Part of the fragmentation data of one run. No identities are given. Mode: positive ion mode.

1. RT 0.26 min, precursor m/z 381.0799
M/Z:
110.0730; 112.8962; 135.8988; 162.0502; 164.9310; 174.8937; 180.9048; 182.9035; 196.8782; 198.8779; 202.8887; 212.8518; 214.8492; 260.9900; 261.8770; 304.8337; 320.8090
relative abundance:
7; 7; 3; 3; 31; 6; 40; 7; 100; 8; 14; 54; 11; 4; 3; 6; 4

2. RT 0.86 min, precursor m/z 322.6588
M/Z:
84.0427; 84.0839; 93.0450; 110.0717; 111.0752; 112.0526; 112.0873; 120.0559; 120.0817; 121.0845; 129.1017; 136.0773; 136.9298; 138.0699; 152.0818; 154.9425; 155.0807; 164.9305; 176.1183; 194.0929; 195.0741; 197.1054; 221.1033; 223.1065; 225.0953; 228.9769; 231.1222; 238.1683; 239.1137; 244.1299; 246.9896; 249.1410; 255.1488; 267.1109; 275.1223; 281.1866
relative abundance:
3; 3; 5; 100; 5; 8; 3; 4; 5; 3; 10; 13; 5; 4; 3; 6; 5; 3; 5; 6; 3; 4; 3; 3; 8; 5; 10; 5; 3; 7; 8; 3; 4; 5; 4; 3

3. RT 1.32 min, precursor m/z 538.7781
M/Z:
70.0663; 126.0539; 127.0863; 128.0916; 129.1016; 147.0786; 155.0816; 156.0851; 195.1140; 198.1235; 226.1175; 227.1237; 229.0960; 244.1298; 245.1370; 252.1358; 283.1388; 295.1099; 323.1718; 340.1248; 340.1645; 341.1651; 357.1941; 392.1584; 409.1829; 413.2103; 437.2143; 454.1894; 461.7391; 462.2390; 463.1767; 485.2352; 506.2380; 510.2674; 510.7588; 538.7831
relative abundance:
26; 9; 86; 17; 26; 15; 100; 11; 8; 9; 34; 5; 5; 44; 10; 13; 12; 7; 9; 6; 8; 7; 7; 6; 8; 8; 5; 7; 28; 19; 6; 11; 7; 7; 7; 6

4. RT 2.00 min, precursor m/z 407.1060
M/Z:
70.0664; 84.0457; 84.0805; 98.0614; 110.0721; 115.0856; 126.0544; 129.1017; 130.0489; 130.1064; 131.0025; 147.0785; 155.0779; 156.0857; 167.1169; 172.1076; 186.1260; 188.9588; 195.1169; 196.1164; 213.1224; 227.1116; 244.1301; 283.1765; 284.1709; 305.1583; 306.1617; 310.1755; 312.1795; 312.6818; 360.7039; 380.2312; 407.1044
relative abundance:
8; 3; 7; 10; 11; 4; 9; 24; 3; 3; 4; 5; 4; 4; 3; 4; 4; 3; 4; 3; 8; 3; 24; 13; 4; 100; 15; 3; 5; 5; 5; 13; 46

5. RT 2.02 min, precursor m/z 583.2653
M/Z:
70.0662; 87.0569; 127.0866; 130.0509; 140.0690; 147.0764; 155.0834; 168.0694; 198.1216; 213.1203; 226.1234; 227.1024; 228.1097; 229.0962; 240.0989; 244.1289; 245.1334; 252.1370; 253.1377; 269.0860; 269.1569; 306.1063; 310.1845; 323.1769; 324.1241; 338.1578; 341.1486; 352.1161; 354.1806; 380.1887; 451.2350; 467.2236; 491.2257; 498.2045; 508.2549; 509.2711
relative abundance:
8; 4; 31; 5; 13; 21; 52; 4; 7; 9; 10; 13; 5; 4; 5; 100; 17; 12; 10; 5; 6; 6; 5; 6; 6; 5; 5; 4; 6; 8; 6; 6; 5; 5; 6; 4

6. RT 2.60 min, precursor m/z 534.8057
M/Z:
70.0670; 98.0622; 126.0575; 127.0892; 128.0919; 129.1046; 147.0794; 155.0846; 156.0875; 167.1214; 186.1273; 195.1168; 196.1192; 224.1438; 244.1342; 245.1369; 252.1391; 253.1421; 283.1823; 284.1855; 312.1854; 312.6870; 349.1945; 360.7130; 361.2148; 372.2306; 380.2371; 381.2403; 409.2403; 409.7412; 457.7668; 458.2692; 477.2914; 478.2939; 526.3083; 527.3116
relative abundance:
19; 13; 27; 74; 6; 16; 7; 100; 9; 12; 12; 26; 3; 4; 39; 4; 23; 3; 32; 5; 9; 3; 11; 11; 5; 3; 48; 10; 10; 5; 12; 7; 18; 5; 15; 4

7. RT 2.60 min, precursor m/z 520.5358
M/Z:
70.0671; 84.0828; 98.0622; 115.0889; 126.0578; 127.0893; 128.0914; 129.1048; 155.0845; 156.0868; 167.1213; 186.1269; 195.1167; 198.1274; 226.1232; 227.1219; 244.1341; 245.1187; 252.1390; 266.1191; 283.1461; 283.1824; 284.1855; 323.1779; 349.1912; 365.1550; 366.2212; 371.7057; 380.2345; 381.2386; 420.2296; 428.7447; 429.2445; 446.2459; 477.2864; 486.2585
relative abundance:
43; 13; 16; 12; 25; 100; 6; 40; 76; 6; 14; 21; 18; 11; 30; 8; 15; 8; 12; 9; 19; 31; 6; 12; 17; 6; 9; 11; 32; 7; 7; 7; 5; 9; 11; 6

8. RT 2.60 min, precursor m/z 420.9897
M/Z:
70.0670; 98.0628; 112.0895; 113.0732; 115.0889; 126.0573; 127.0891; 140.0850; 143.0846; 147.0786; 155.0848; 167.1210; 185.1067; 192.1165; 194.1329; 195.1170; 196.1198; 197.1074; 198.1292; 202.1233; 209.1436; 212.1438; 213.1284; 226.1238; 227.1131; 237.1400; 244.1345; 254.1667; 255.1693; 282.1619; 299.1772; 323.1806; 324.1716; 341.1905; 342.1926; 351.2205
relative abundance:
100; 10; 31; 14; 33; 13; 90; 11; 12; 20; 26; 15; 86; 13; 18; 64; 8; 9; 8; 9; 9; 12; 8; 18; 13; 23; 57; 71; 12; 19; 10; 8; 17; 58; 11; 9

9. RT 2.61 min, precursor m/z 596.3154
M/Z:
70.0672; 84.0826; 98.0618; 105.0681; 115.0887; 126.0578; 127.0890; 129.1047; 147.0794; 155.0843; 157.1004; 167.1218; 185.0956; 186.1272; 195.1165; 198.1275; 216.1023; 226.1225; 244.1342; 245.1195; 252.1392; 266.1195; 273.1251; 283.1459; 283.1815; 323.1778; 341.1888; 366.2194; 374.1736; 380.2350; 381.2380; 409.7304; 477.2920; 527.2941; 565.3134; 574.3455
relative abundance:
45; 11; 13; 13; 11; 28; 69; 53; 20; 73; 100; 15; 36; 26; 28; 13; 37; 34; 67; 32; 23; 12; 22; 24; 46; 11; 24; 9; 13; 66; 13; 21; 23; 13; 10; 10

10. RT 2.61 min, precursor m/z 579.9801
M/Z:
70.0670; 84.0828; 98.0621; 115.0886; 126.0574; 127.0891; 128.0923; 129.1048; 147.0795; 155.0845; 156.0874; 167.1214; 186.1271; 195.1173; 198.1273; 226.1229; 234.1487; 244.1345; 245.1365; 252.1394; 266.1193; 283.1458; 283.1823; 284.1841; 323.1777; 349.1906; 366.2209; 371.7036; 372.2086; 380.2357; 381.2389; 398.1764; 406.2004; 420.2294; 477.2859; 565.3176
relative abundance:
33; 9; 10; 5; 20; 97; 7; 43; 12; 100; 8; 13; 19; 13; 6; 23; 6; 49; 7; 15; 7; 13; 26; 6; 8; 5; 6; 5; 5; 38; 7; 5; 5; 6; 7; 5

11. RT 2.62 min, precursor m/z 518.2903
M/Z:
70.0672; 84.0832; 98.0624; 110.0737; 115.0894; 126.0579; 127.0895; 129.1053; 136.0788; 147.0795; 155.0851; 167.1215; 186.1280; 195.1168; 198.1279; 226.1239; 227.1213; 229.0986; 243.1508; 244.1349; 245.1365; 252.1396; 266.1190; 283.1467; 283.1828; 284.1864; 312.1852; 323.1776; 340.1681; 360.1848; 366.2214; 380.2367; 381.2393; 411.2425; 414.2183; 477.2894
relative abundance:
74; 20; 22; 16; 16; 37; 66; 98; 19; 21; 65; 16; 49; 27; 14; 69; 9; 10; 11; 100; 14; 17; 13; 39; 72; 11; 9; 9; 12; 12; 14; 76; 18; 9; 9; 17

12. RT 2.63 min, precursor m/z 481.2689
M/Z:
70.0671; 98.0621; 110.0737; 126.0576; 127.0895; 128.0921; 129.1050; 147.0796; 155.0851; 156.0882; 157.1006; 167.0858; 167.1217; 185.0970; 186.1275; 195.0825; 195.1176; 197.0984; 213.1286; 226.1231; 227.1078; 229.1599; 244.1347; 245.1364; 252.1396; 264.1409; 282.1513; 283.1827; 284.1859; 311.1795; 312.1855; 339.1734; 372.2313; 380.2378; 381.2407; 467.2736
relative abundance:
34; 5; 15; 8; 100; 7; 35; 19; 79; 8; 17; 17; 6; 12; 26; 5; 14; 5; 5; 5; 6; 10; 63; 8; 19; 8; 6; 61; 12; 6; 7; 8; 6; 79; 20; 6

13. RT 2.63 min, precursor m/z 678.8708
M/Z:
70.0672; 84.0831; 115.0892; 126.0575; 127.0893; 129.1052; 147.0800; 155.0850; 157.1007; 158.1037; 185.0960; 186.1274; 195.1170; 198.1289; 226.1234; 227.1232; 243.1497; 244.1344; 245.1375; 252.1401; 266.1191; 283.1470; 283.1823; 311.1431; 323.1784; 340.1689; 366.2224; 380.2354; 468.2656; 477.2580; 477.2916; 565.3188; 582.3107; 600.3232; 662.3728; 663.3757
relative abundance:
31; 10; 11; 12; 38; 50; 19; 44; 100; 12; 37; 21; 15; 12; 51; 8; 8; 79; 11; 13; 11; 26; 25; 8; 13; 10; 11; 27; 9; 7; 7; 19; 8; 8; 19; 9

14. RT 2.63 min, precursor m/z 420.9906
M/Z:
70.0674; 84.0826; 98.0627; 112.0897; 113.0728; 115.0894; 116.0731; 126.0577; 127.0892; 128.0921; 129.1052; 147.0790; 155.0848; 157.1024; 167.1213; 185.1073; 186.1278; 192.1178; 195.1172; 196.1163; 198.1259; 226.1237; 227.1124; 237.1393; 244.1352; 252.1409; 254.1667; 282.1615; 283.1836; 284.1848; 301.1946; 341.1907; 349.1906; 380.2390; 381.2375; 398.2495
relative abundance:
62; 7; 22; 10; 5; 15; 12; 28; 100; 8; 41; 6; 65; 5; 22; 20; 30; 5; 32; 7; 5; 6; 5; 6; 23; 10; 21; 5; 43; 10; 6; 11; 7; 36; 9; 21

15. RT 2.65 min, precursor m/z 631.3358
M/Z:
70.0669; 110.0734; 126.0575; 127.0889; 129.1044; 147.0794; 155.0846; 167.1212; 186.1272; 195.1164; 197.1068; 214.1335; 226.1234; 244.1337; 283.1814; 297.1667; 345.6931; 380.2360; 381.2394; 409.7272; 439.2485; 468.2761; 477.2897; 496.2710; 497.2748; 504.2546; 504.5895; 504.9231; 526.3074; 527.3099; 565.2565; 585.3099; 599.3063; 607.8198; 623.3613; 624.3639
relative abundance:
39; 24; 22; 38; 31; 15; 46; 12; 23; 19; 20; 18; 20; 83; 55; 20; 16; 70; 15; 16; 13; 12; 22; 60; 15; 35; 30; 15; 40; 12; 13; 15; 13; 14; 100; 35

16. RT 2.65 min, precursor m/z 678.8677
M/Z:
70.0670; 84.0830; 98.0615; 115.0882; 126.0572; 127.0889; 129.1048; 130.0519; 147.0790; 155.0843; 156.0871; 157.0999; 167.1211; 185.0953; 186.1276; 195.1170; 198.1271; 226.1223; 227.1120; 244.1341; 245.1340; 252.1386; 266.1177; 283.1456; 283.1802; 311.1411; 323.1769; 341.1897; 349.1922; 380.2347; 477.2858; 565.3176; 598.8344; 662.3702; 675.8748; 676.3725
relative abundance:
25; 6; 6; 7; 17; 76; 34; 6; 17; 100; 8; 48; 9; 16; 12; 14; 10; 36; 6; 72; 10; 24; 9; 20; 22; 6; 8; 9; 12; 26; 10; 12; 8; 11; 7; 6

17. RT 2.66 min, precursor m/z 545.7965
M/Z:
70.0666; 84.0470; 84.0825; 98.0620; 101.0738; 115.0890; 126.0576; 127.0889; 128.0912; 129.1039; 130.0532; 147.0790; 155.0840; 157.0996; 167.1204; 186.1270; 195.1167; 198.1276; 212.1448; 226.1226; 227.1188; 244.1335; 245.1342; 252.1405; 266.1202; 283.1447; 283.1799; 323.1805; 341.1877; 342.1934; 349.1943; 366.2223; 380.2039; 380.2353; 397.2278
relative abundance:
61; 11; 10; 20; 10; 14; 34; 99; 6; 28; 5; 15; 100; 6; 18; 8; 27; 10; 7; 31; 6; 56; 7; 13; 11; 18; 14; 6; 27; 6; 10; 6; 8; 12; 6

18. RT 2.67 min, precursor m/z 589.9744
M/Z:
70.0664; 98.0618; 115.0897; 126.0574; 127.0885; 129.1042; 130.0521; 147.0792; 155.0840; 156.0875; 157.0997; 167.1200; 185.0946; 186.1273; 195.1165; 198.1272; 216.1006; 226.1226; 244.1334; 245.1179; 252.1385; 266.1197; 273.1226; 283.1461; 283.1808; 311.1389; 323.1786; 349.1914; 361.2046; 380.2345; 381.2376; 409.7299; 458.2587; 477.2895; 527.2891; 574.3364
relative abundance:
41; 15; 12; 25; 88; 47; 9; 32; 100; 9; 52; 11; 23; 20; 23; 12; 20; 46; 81; 30; 26; 17; 9; 21; 39; 9; 10; 9; 8; 49; 9; 9; 15; 14; 10; 9

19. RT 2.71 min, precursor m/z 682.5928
M/Z:
70.0639; 115.0845; 126.0524; 127.0840; 129.0999; 147.0736; 155.0788; 157.0939; 158.0963; 185.0890; 186.1206; 195.1093; 198.1187; 226.1141; 227.1010; 244.1247; 245.1278; 252.1292; 266.1089; 283.1343; 283.1709; 323.1679; 349.1793; 380.2210; 381.2238; 477.2716; 508.2754; 526.2875; 565.2977; 574.3198; 613.8275; 614.3310; 623.3363; 662.3529; 662.8569; 663.3570
relative abundance:
38; 10; 22; 63; 49; 26; 68; 91; 11; 36; 19; 22; 13; 42; 10; 100; 15; 19; 12; 26; 53; 14; 10; 49; 13; 19; 10; 12; 21; 10; 22; 12; 22; 49; 23; 10

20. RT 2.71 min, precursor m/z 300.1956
M/Z:
89.0583; 90.0617; 126.0411; 133.0834; 134.0869; 139.0489; 148.0541; 151.0932; 161.0618; 177.1087; 195.1193; 239.1441; 283.1696
relative abundance:
100; 3; 3; 62; 3; 8; 3; 2; 35; 16; 3; 5; 9

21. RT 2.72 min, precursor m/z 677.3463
M/Z:
70.0642; 98.0585; 126.0529; 127.0843; 129.1000; 147.0729; 155.0784; 156.0818; 157.0940; 167.1149; 185.0884; 186.1212; 195.1089; 226.1141; 244.1252; 252.1289; 283.1364; 283.1711; 349.1809; 360.6991; 380.2214; 381.2262; 409.2239; 457.7501; 458.2506; 477.2709; 526.2842; 534.7844; 535.2855; 565.3006; 613.8285; 623.3384; 624.3379; 639.3096; 662.3518; 662.8544
relative abundance:
21; 10; 18; 64; 19; 6; 100; 8; 17; 8; 6; 7; 19; 16; 31; 28; 12; 24; 12; 8; 28; 5; 9; 23; 11; 12; 5; 17; 11; 8; 6; 15; 5; 6; 13; 5

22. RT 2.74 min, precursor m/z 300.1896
M/Z:
87.0415; 89.0565; 90.0595; 110.0665; 133.0808; 134.0840; 177.1055; 195.1154; 239.1389; 283.1629
relative abundance:
2; 100; 4; 4; 54; 2; 11; 3; 4; 6

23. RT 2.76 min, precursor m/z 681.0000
M/Z:
70.0625; 98.0562; 115.0817; 126.0494; 127.0808; 128.0839; 129.0965; 155.0745; 156.0775; 167.1103; 186.1152; 195.1039; 198.1140; 224.1289; 226.1080; 244.1187; 252.1235; 253.1257; 266.1012; 283.1286; 283.1632; 323.1566; 349.1713; 366.1951; 380.2107; 381.2132; 428.7163; 446.2184; 477.2568; 565.2788; 574.3056; 597.2927; 629.3082; 629.6450; 629.9781; 662.3296
relative abundance:
26; 15; 6; 30; 73; 6; 21; 100; 9; 16; 9; 25; 6; 5; 23; 12; 29; 5; 8; 14; 24; 6; 14; 6; 35; 6; 5; 5; 14; 7; 9; 5; 11; 12; 9; 7

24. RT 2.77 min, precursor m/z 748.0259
M/Z:
70.0625; 98.0556; 115.0814; 126.0497; 127.0810; 128.0833; 129.0966; 155.0746; 156.0777; 167.1103; 186.1150; 195.1038; 198.1159; 226.1085; 244.1183; 252.1228; 266.1018; 283.1273; 283.1635; 323.1575; 341.1668; 342.1687; 349.1719; 380.2102; 477.2576; 496.2400; 504.2235; 504.5587; 536.5712; 536.9054; 639.2921; 662.3340; 696.3343; 696.6703; 697.0044; 720.3391
relative abundance:
25; 10; 6; 19; 74; 6; 20; 100; 10; 13; 6; 20; 7; 23; 25; 27; 9; 16; 14; 7; 35; 6; 12; 19; 9; 7; 13; 11; 8; 8; 7; 7; 15; 12; 9; 7

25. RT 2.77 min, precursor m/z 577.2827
M/Z:
70.0627; 84.0770; 98.0559; 115.0819; 126.0491; 127.0808; 129.0973; 147.0702; 155.0746; 156.0770; 167.1093; 186.1147; 195.1042; 198.1142; 203.0942; 213.1135; 226.1092; 244.1185; 252.1228; 266.1030; 283.1271; 283.1641; 349.1721; 354.6759; 380.2122; 403.2009; 403.7019; 451.7242; 452.2263; 454.2158; 477.2563; 479.2120; 483.2458; 500.2487; 500.7510; 551.2718
relative abundance:
24; 6; 10; 7; 21; 72; 15; 5; 100; 10; 10; 6; 17; 5; 9; 8; 21; 14; 27; 5; 9; 12; 12; 8; 14; 21; 10; 10; 8; 5; 5; 6; 5; 26; 12; 6

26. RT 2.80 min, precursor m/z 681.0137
M/Z:
70.0639; 98.0583; 115.0837; 126.0522; 127.0835; 129.0990; 147.0731; 155.0778; 156.0806; 157.0928; 167.1145; 186.1193; 195.1083; 198.1185; 226.1134; 244.1235; 252.1288; 266.1074; 283.1350; 283.1701; 323.1630; 349.1802; 366.2043; 380.2200; 381.2226; 420.2128; 428.7269; 477.2660; 478.2742; 565.2922; 574.3173; 623.3361; 629.3232; 629.6605; 629.9934; 662.3421
relative abundance:
30; 16; 8; 34; 69; 28; 6; 100; 10; 7; 18; 14; 29; 9; 35; 31; 27; 11; 21; 26; 9; 13; 6; 37; 10; 6; 6; 15; 6; 7; 8; 11; 8; 9; 6; 9

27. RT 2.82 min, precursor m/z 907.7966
M/Z:
70.0653; 126.0541; 127.0859; 129.1013; 147.0757; 155.0811; 157.0964; 185.0914; 195.1116; 226.1176; 244.1277; 245.1306; 252.1327; 283.1399; 283.1745; 360.7043; 380.2267; 381.2311; 409.2304; 457.7555; 458.2573; 467.2592; 477.2792; 526.2938; 574.3300; 598.8198; 599.3221; 623.3469; 624.3524; 720.3997; 721.4024; 762.8774; 763.3785; 817.4501; 818.4522; 907.7968
relative abundance:
10; 9; 8; 8; 13; 14; 30; 20; 10; 18; 97; 11; 9; 17; 20; 7; 38; 8; 10; 18; 10; 10; 15; 9; 10; 23; 16; 19; 7; 22; 8; 12; 10; 17; 8; 100

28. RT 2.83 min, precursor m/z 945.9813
M/Z:
70.0652; 126.0545; 127.0860; 129.1017; 155.0810; 157.0965; 185.0911; 195.1119; 198.1227; 226.1178; 244.1278; 252.1331; 266.1122; 283.1387; 283.1741; 311.1332; 380.2269; 467.2589; 477.2758; 574.3298; 646.8334; 658.0142; 658.3483; 662.3556; 752.0580; 752.3909; 752.7250; 762.8754; 763.3787; 763.8817; 889.4661; 889.9655; 904.4415; 937.9925; 938.4909; 945.9815
relative abundance:
21; 23; 25; 25; 41; 61; 37; 24; 16; 49; 47; 26; 17; 46; 30; 15; 60; 18; 23; 13; 16; 16; 19; 15; 21; 24; 13; 31; 27; 13; 17; 14; 14; 16; 21; 100

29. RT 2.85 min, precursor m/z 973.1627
M/Z:
70.0653; 115.0860; 126.0546; 127.0863; 129.1019; 147.0754; 155.0811; 156.0836; 157.0963; 167.1178; 185.0912; 195.1117; 198.1232; 226.1180; 244.1288; 245.1312; 252.1336; 266.1117; 283.1394; 283.1748; 311.1342; 331.1589; 349.1855; 380.2273; 381.2314; 467.2594; 477.2765; 574.3307; 662.3587; 759.4083; 762.8781; 763.3794; 921.4703; 921.8043; 922.1384; 973.1629
relative abundance:
18; 6; 18; 50; 14; 8; 100; 8; 26; 11; 19; 20; 11; 34; 46; 6; 36; 7; 27; 18; 7; 10; 20; 39; 9; 7; 16; 9; 7; 8; 13; 12; 11; 15; 14; 46

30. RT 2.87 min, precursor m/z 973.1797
M/Z:
70.0668; 98.0618; 115.0888; 126.0569; 127.0884; 129.1041; 155.0838; 156.0869; 157.0993; 167.1203; 185.0950; 195.1166; 198.1265; 226.1219; 244.1327; 252.1381; 266.1182; 283.1440; 283.1808; 311.1402; 349.1920; 380.2005; 380.2341; 381.2383; 477.2852; 574.3389; 662.3685; 762.8908; 763.3923; 921.4866; 921.8204; 922.1588; 969.5093; 969.6805; 969.8429; 973.1794
relative abundance:
26; 11; 10; 29; 58; 21; 100; 12; 40; 14; 27; 24; 17; 49; 44; 36; 13; 43; 26; 10; 18; 17; 55; 10; 23; 16; 11; 20; 13; 11; 12; 10; 11; 11; 10; 38

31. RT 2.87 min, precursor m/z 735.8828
M/Z:
70.0667; 84.0457; 98.0619; 101.0727; 115.0883; 126.0569; 127.0884; 129.1044; 147.0785; 155.0840; 156.0878; 157.0996; 167.1202; 185.0956; 186.1268; 195.1156; 198.1265; 209.0950; 226.1216; 227.1235; 244.1326; 252.1388; 266.1183; 283.1446; 283.1794; 311.1383; 323.1756; 349.1915; 366.2207; 380.2333; 381.2387; 420.2292; 477.2833; 565.3153; 574.3392; 662.3721
relative abundance:
60; 11; 24; 11; 27; 42; 71; 45; 12; 100; 11; 51; 20; 29; 24; 38; 28; 12; 87; 14; 43; 36; 23; 58; 41; 12; 15; 16; 12; 61; 13; 11; 20; 13; 12; 17

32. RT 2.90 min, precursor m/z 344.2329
M/Z:
87.0458; 89.0615; 90.0650; 133.0881; 134.0917; 161.0672; 177.1151; 183.0809; 195.1258; 221.1420; 239.1524; 283.1798; 327.2069
relative abundance:
3; 100; 4; 93; 5; 4; 26; 21; 2; 3; 4; 5; 12

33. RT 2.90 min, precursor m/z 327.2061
M/Z:
87.0458; 89.0615; 90.0652; 133.0880; 134.0917; 177.1150
relative abundance:
3; 100; 4; 58; 2; 11

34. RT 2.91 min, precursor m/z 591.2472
M/Z:
70.0667; 84.0459; 101.0728; 115.0880; 116.0725; 120.0830; 126.0576; 127.0882; 129.1036; 141.1039; 155.0835; 169.1002; 195.1177; 198.1273; 226.1223; 227.1265; 238.1205; 244.1334; 263.1418; 264.1452; 266.1188; 283.1470; 283.1812; 315.1844; 323.1773; 337.1563; 341.1863; 354.1801; 358.2254; 380.2005; 380.2322; 386.2187; 437.2470; 451.2419; 524.2955; 591.2461
relative abundance:
58; 26; 19; 21; 39; 32; 14; 30; 22; 17; 44; 28; 23; 29; 92; 13; 13; 22; 100; 14; 13; 17; 17; 17; 19; 31; 16; 13; 16; 16; 18; 14; 14; 15; 29; 15

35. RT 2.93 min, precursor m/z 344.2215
M/Z:
87.0425; 89.0585; 90.0617; 133.0835; 134.0875; 161.0623; 177.1087; 183.0743; 195.1182; 239.1432; 283.1700; 327.1950
relative abundance:
3; 100; 4; 77; 4; 4; 18; 13; 2; 2; 3; 8

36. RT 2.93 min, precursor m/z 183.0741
M/Z:
70.9801; 82.9782; 91.0231; 95.0232; 98.9739; 100.9891; 104.0281; 112.9878; 113.0359; 117.0367; 118.9998; 124.9891; 126.0413; 133.0137; 135.0470; 137.0087; 139.0488; 142.9985; 145.0150; 146.0195; 148.0540; 151.0269; 157.0128; 161.0105; 161.0602; 162.0642; 163.0245; 164.0272; 171.0304; 181.0351
relative abundance:
3; 4; 4; 4; 11; 100; 9; 6; 5; 12; 49; 8; 16; 3; 5; 11; 41; 12; 88; 6; 4; 4; 4; 7; 12; 3; 76; 6; 7; 25

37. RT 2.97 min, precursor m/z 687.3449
M/Z:
70.0705; 86.1028; 115.0944; 129.1105; 133.0699; 136.0852; 137.0885; 155.0921; 157.1079; 185.1048; 195.1265; 226.1341; 230.0942; 231.0777; 233.1084; 248.1049; 249.1084; 249.1770; 250.1804; 251.1201; 252.1239; 277.1737; 278.1766; 279.1169; 280.1202; 283.1591; 354.2012; 380.2509; 392.2084; 393.1676; 394.1532; 411.1787; 412.1829; 440.2486; 555.2829; 687.3440
relative abundance:
6; 5; 4; 3; 19; 100; 9; 4; 6; 3; 3; 12; 5; 9; 5; 25; 3; 82; 14; 16; 3; 51; 8; 31; 5; 4; 3; 3; 4; 5; 5; 27; 5; 6; 7; 8

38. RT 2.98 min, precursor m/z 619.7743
M/Z:
70.0703; 84.0507; 101.0782; 115.0945; 126.0638; 127.0949; 129.1111; 141.1120; 155.0920; 157.1078; 167.1288; 169.1090; 185.1053; 186.1012; 195.1261; 198.1372; 209.1066; 226.1340; 227.1366; 243.1614; 244.1463; 283.1601; 283.1952; 297.1760; 323.1940; 337.1732; 340.2211; 341.2071; 354.2009; 380.2217; 380.2502; 397.2110; 451.2611; 494.2704; 561.0113; 561.3450
relative abundance:
45; 21; 19; 34; 11; 16; 11; 26; 20; 43; 10; 24; 21; 10; 18; 25; 11; 100; 14; 19; 14; 30; 12; 16; 18; 17; 14; 19; 25; 17; 14; 12; 13; 11; 12; 13

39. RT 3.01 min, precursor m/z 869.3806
M/Z:
70.0700; 101.0776; 115.0946; 126.0633; 127.0941; 129.1099; 155.0917; 157.1078; 167.1276; 169.1089; 185.1042; 186.1357; 195.1242; 198.1367; 209.1073; 226.1336; 227.1348; 243.1619; 244.1462; 252.1511; 266.1331; 283.1593; 283.1946; 297.1750; 298.1772; 323.1935; 337.1736; 341.2031; 354.1989; 354.2384; 355.2032; 380.2237; 380.2512; 451.2938; 477.2889; 662.4044
relative abundance:
29; 11; 31; 20; 27; 19; 41; 56; 10; 7; 27; 12; 17; 23; 7; 100; 13; 13; 18; 19; 10; 34; 18; 25; 8; 7; 22; 21; 32; 12; 9; 14; 23; 25; 8; 11

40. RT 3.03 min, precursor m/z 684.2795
M/Z:
70.0684; 84.0479; 86.1003; 102.0592; 115.0911; 126.0597; 127.0914; 130.0551; 141.1080; 148.0661; 155.0874; 157.1034; 169.1038; 181.0681; 195.1206; 198.1314; 226.0911; 226.1277; 228.1428; 241.0925; 244.1051; 252.1438; 259.1028; 283.1516; 294.1562; 297.1678; 311.1844; 323.1850; 339.1793; 354.1919; 380.2138; 391.1749; 408.2040; 412.1974; 474.2013; 582.2750
relative abundance:
69; 42; 36; 25; 29; 28; 55; 30; 23; 78; 60; 34; 27; 25; 19; 32; 48; 100; 21; 32; 32; 19; 69; 30; 29; 20; 46; 19; 48; 28; 19; 28; 25; 29; 25; 35

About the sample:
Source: Homo sapiens
Acquired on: maXis
Preparation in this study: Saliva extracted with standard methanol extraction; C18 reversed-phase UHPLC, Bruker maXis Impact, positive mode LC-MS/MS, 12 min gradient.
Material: saliva
Extract: methanol
Treatment: after tooth brushing
Time: time point 9
Dataset: SEED - Saliva Metabolomics
Accession: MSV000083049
